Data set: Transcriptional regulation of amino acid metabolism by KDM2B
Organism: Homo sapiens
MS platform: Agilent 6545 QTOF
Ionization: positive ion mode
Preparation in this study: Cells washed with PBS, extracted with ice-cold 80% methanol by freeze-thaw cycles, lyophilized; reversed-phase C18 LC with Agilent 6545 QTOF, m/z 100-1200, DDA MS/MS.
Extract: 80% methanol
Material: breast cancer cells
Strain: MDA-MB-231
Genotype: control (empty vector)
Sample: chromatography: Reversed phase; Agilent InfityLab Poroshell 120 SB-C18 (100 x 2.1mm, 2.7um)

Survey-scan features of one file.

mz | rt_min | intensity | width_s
219.1120 | 6.98 | 4.9e5 | 4
243.1334 | 6.98 | 4.4e5 | 4
131.1065 | 6.99 | 6.2e5 | 6
95.0857 | 7.00 | 7.2e5 | 10
455.1577 | 7.01 | 2.0e5 | 4
799.4114 | 7.01 | 1.8e5 | 6
799.6633 | 7.03 | 3.7e5 | 6
639.9320 | 7.03 | 3.5e5 | 7
799.9152 | 7.03 | 3.2e5 | 7
640.1334 | 7.03 | 3.0e5 | 6
450.7598 | 7.04 | 4.9e5 | 4
383.5567 | 7.04 | 3.0e5 | 5
381.2043 | 7.04 | 2.9e5 | 4
180.0803 | 7.04 | 2.8e5 | 25
86.0605 | 7.04 | 2.4e5 | 224
640.3333 | 7.04 | 1.8e5 | 6
639.7304 | 7.04 | 1.5e5 | 6
232.1538 | 7.05 | 3.9e5 | 40
474.2550 | 7.05 | 2.0e5 | 4
421.1741 | 7.06 | 1.5e5 | 5
143.1064 | 7.07 | 1.7e5 | 9
133.0792 | 7.08 | 1.2e6 | 292
194.1172 | 7.08 | 4.4e5 | 3
192.1014 | 7.08 | 3.9e5 | 24
423.2518 | 7.08 | 1.8e5 | 5
283.2626 | 7.08 | 1.7e5 | 142
353.6804 | 7.10 | 2.2e5 | 4
183.1010 | 7.10 | 2.1e5 | 212
347.6966 | 7.10 | 1.9e5 | 4
320.1693 | 7.11 | 2.5e5 | 8
387.2597 | 7.12 | 1.7e5 | 4
507.2105 | 7.13 | 1.7e5 | 4
194.1744 | 7.14 | 1.1e6 | 4
166.1434 | 7.14 | 7.0e5 | 4
766.8539 | 7.14 | 2.7e5 | 4
200.2002 | 7.14 | 1.6e5 | 83
350.0825 | 7.16 | 3.6e5 | 7
302.2068 | 7.17 | 5.4e5 | 4
601.3662 | 7.18 | 1.5e5 | 4
301.1865 | 7.19 | 1.1e6 | 4
951.2870 | 7.19 | 1.8e5 | 6
364.1880 | 7.20 | 2.6e5 | 3
138.0909 | 7.20 | 2.2e5 | 37
951.4882 | 7.20 | 1.5e5 | 6
109.1013 | 7.22 | 3.0e5 | 10
306.1900 | 7.23 | 6.2e5 | 45
457.2650 | 7.23 | 3.3e5 | 6
127.1114 | 7.23 | 3.2e5 | 4
145.1221 | 7.23 | 2.7e5 | 6
278.1589 | 7.24 | 3.3e5 | 51
235.1686 | 7.24 | 1.7e5 | 129
294.1906 | 7.25 | 6.6e5 | 73
459.2540 | 7.25 | 3.1e5 | 4
240.0861 | 7.25 | 2.1e5 | 26
643.6930 | 7.25 | 1.5e5 | 4
668.3412 | 7.26 | 2.1e5 | 6
559.3108 | 7.26 | 1.5e5 | 4
257.1135 | 7.27 | 5.1e5 | 4
254.1013 | 7.27 | 4.4e5 | 4
668.0913 | 7.27 | 1.6e5 | 6
143.1064 | 7.29 | 2.2e5 | 25
243.1334 | 7.30 | 7.5e5 | 5
587.2346 | 7.32 | 2.5e5 | 4
203.1383 | 7.37 | 1.9e5 | 4
334.1849 | 7.39 | 2.1e5 | 24
455.7363 | 7.39 | 2.0e5 | 4
402.2326 | 7.42 | 3.7e5 | 4
432.2597 | 7.42 | 1.9e5 | 6
568.3450 | 7.42 | 1.9e5 | 4
371.2271 | 7.43 | 5.9e5 | 5
334.2211 | 7.43 | 4.4e5 | 3
314.7099 | 7.43 | 3.8e5 | 5
416.2841 | 7.43 | 3.6e5 | 5
279.1692 | 7.43 | 1.8e5 | 4
579.7916 | 7.44 | 1.6e5 | 4
91.0393 | 7.45 | 2.9e5 | 146
193.1430 | 7.45 | 1.7e5 | 4
344.7150 | 7.45 | 1.5e5 | 5
319.1826 | 7.48 | 1.7e5 | 4
376.2327 | 7.49 | 6.9e5 | 13
348.2012 | 7.49 | 5.2e5 | 16
685.7109 | 7.49 | 3.5e5 | 4
478.2699 | 7.49 | 2.5e5 | 4
201.1467 | 7.50 | 1.8e5 | 4
166.0860 | 7.51 | 1.7e5 | 19
159.1124 | 7.52 | 1.5e6 | 449
117.1022 | 7.52 | 4.5e5 | 117
256.0356 | 7.52 | 2.1e5 | 4
316.1746 | 7.52 | 2.0e5 | 42
272.1486 | 7.54 | 3.1e5 | 33
101.0599 | 7.54 | 2.7e5 | 164
166.1433 | 7.56 | 3.8e5 | 4
462.9296 | 7.57 | 2.0e5 | 5
924.6757 | 7.57 | 1.7e5 | 4
924.8764 | 7.57 | 1.6e5 | 4
792.4088 | 7.58 | 1.1e6 | 4
950.8884 | 7.58 | 9.7e5 | 5
949.8880 | 7.58 | 8.7e5 | 5
679.3513 | 7.58 | 7.9e5 | 4
1187.6074 | 7.58 | 7.2e5 | 4
791.7424 | 7.58 | 7.0e5 | 4
594.3086 | 7.58 | 6.3e5 | 5
1187.3619 | 7.58 | 5.3e5 | 5
594.4322 | 7.58 | 4.7e5 | 4
679.4940 | 7.58 | 4.6e5 | 4
594.5594 | 7.58 | 3.5e5 | 5
136.0616 | 7.58 | 2.4e5 | 58
594.0576 | 7.58 | 2.1e5 | 4
360.2120 | 7.58 | 2.0e5 | 3
292.1385 | 7.58 | 1.9e5 | 23
679.0659 | 7.60 | 1.3e6 | 4
679.2085 | 7.60 | 1.3e6 | 4
993.5055 | 7.60 | 9.2e5 | 5
678.9231 | 7.60 | 8.8e5 | 4
993.3051 | 7.60 | 6.3e5 | 4
993.9064 | 7.60 | 6.1e5 | 5
953.8906 | 7.60 | 6.0e5 | 9
710.0771 | 7.60 | 4.4e5 | 4
594.1817 | 7.60 | 4.3e5 | 4
709.9334 | 7.60 | 4.0e5 | 5
994.1073 | 7.60 | 3.8e5 | 6
678.7796 | 7.60 | 3.3e5 | 6
1187.1099 | 7.60 | 2.9e5 | 4
827.7536 | 7.60 | 2.8e5 | 4
710.2204 | 7.60 | 2.7e5 | 4
679.6376 | 7.60 | 2.7e5 | 4
709.7901 | 7.60 | 2.4e5 | 4
710.3634 | 7.60 | 2.1e5 | 4
993.7058 | 7.61 | 9.1e5 | 4
827.9201 | 7.61 | 4.6e5 | 5
993.1036 | 7.61 | 3.0e5 | 5
681.6385 | 7.61 | 2.5e5 | 10
621.4430 | 7.61 | 2.1e5 | 4
244.1536 | 7.61 | 2.0e5 | 48
621.3179 | 7.61 | 2.0e5 | 5
145.9895 | 7.61 | 1.8e5 | 132
437.2391 | 7.61 | 1.7e5 | 4
831.0865 | 7.61 | 1.5e5 | 6
996.7035 | 7.62 | 3.7e5 | 5
996.9012 | 7.62 | 3.5e5 | 5
997.1019 | 7.62 | 2.8e5 | 5
795.2423 | 7.62 | 2.6e5 | 7
103.1312 | 7.62 | 2.5e5 | 78
830.7545 | 7.62 | 2.4e5 | 5
996.5042 | 7.62 | 2.1e5 | 6
997.3034 | 7.62 | 2.0e5 | 4
830.5863 | 7.62 | 1.7e5 | 5
390.2476 | 7.62 | 1.5e5 | 23
279.1691 | 7.64 | 5.4e5 | 5
129.0908 | 7.64 | 3.5e5 | 8
288.1799 | 7.67 | 5.1e5 | 41
353.1160 | 7.67 | 1.8e5 | 4
782.8650 | 7.67 | 1.8e5 | 4
953.4932 | 7.68 | 1.3e6 | 5
794.2426 | 7.68 | 1.3e6 | 4
794.7459 | 7.68 | 1.1e6 | 4
681.0677 | 7.68 | 1.0e6 | 4
681.2111 | 7.68 | 1.0e6 | 4
953.6898 | 7.68 | 8.0e5 | 11
680.9245 | 7.68 | 7.8e5 | 4
681.3544 | 7.68 | 7.3e5 | 5
260.1848 | 7.68 | 6.6e5 | 5
952.6919 | 7.68 | 5.9e5 | 5
794.0779 | 7.68 | 5.8e5 | 4
596.0612 | 7.68 | 5.6e5 | 5
596.1855 | 7.68 | 5.4e5 | 5
1191.1159 | 7.68 | 4.1e5 | 4
681.4977 | 7.68 | 3.7e5 | 5
596.3100 | 7.68 | 3.6e5 | 6
595.9349 | 7.68 | 3.5e5 | 4
1190.8630 | 7.68 | 2.8e5 | 5
1191.6133 | 7.68 | 2.8e5 | 6
595.8095 | 7.68 | 1.8e5 | 4
797.0789 | 7.69 | 4.2e5 | 5
680.7813 | 7.69 | 3.3e5 | 4
503.2810 | 7.69 | 3.0e5 | 4
955.8892 | 7.69 | 2.4e5 | 5
652.0282 | 7.69 | 2.2e5 | 4
683.3535 | 7.69 | 2.1e5 | 6
683.4964 | 7.69 | 1.8e5 | 6
372.2215 | 7.69 | 1.7e5 | 5
959.0922 | 7.69 | 1.7e5 | 5
598.1854 | 7.69 | 1.7e5 | 6
683.2092 | 7.69 | 1.5e5 | 6
956.4897 | 7.70 | 6.4e5 | 5
956.2927 | 7.70 | 6.0e5 | 6
956.6930 | 7.70 | 5.3e5 | 5
956.0901 | 7.70 | 5.1e5 | 5
956.8893 | 7.70 | 3.2e5 | 4
796.9082 | 7.70 | 2.9e5 | 6
958.8945 | 7.70 | 1.6e5 | 4
316.2111 | 7.72 | 2.5e5 | 14
257.1850 | 7.72 | 1.5e5 | 12
581.8196 | 7.73 | 3.9e5 | 4
775.0907 | 7.73 | 3.0e5 | 4
336.1913 | 7.73 | 2.6e5 | 4
581.5694 | 7.73 | 2.6e5 | 5
483.2259 | 7.74 | 5.3e5 | 5
300.1798 | 7.74 | 2.5e5 | 54
907.8734 | 7.75 | 3.0e5 | 6
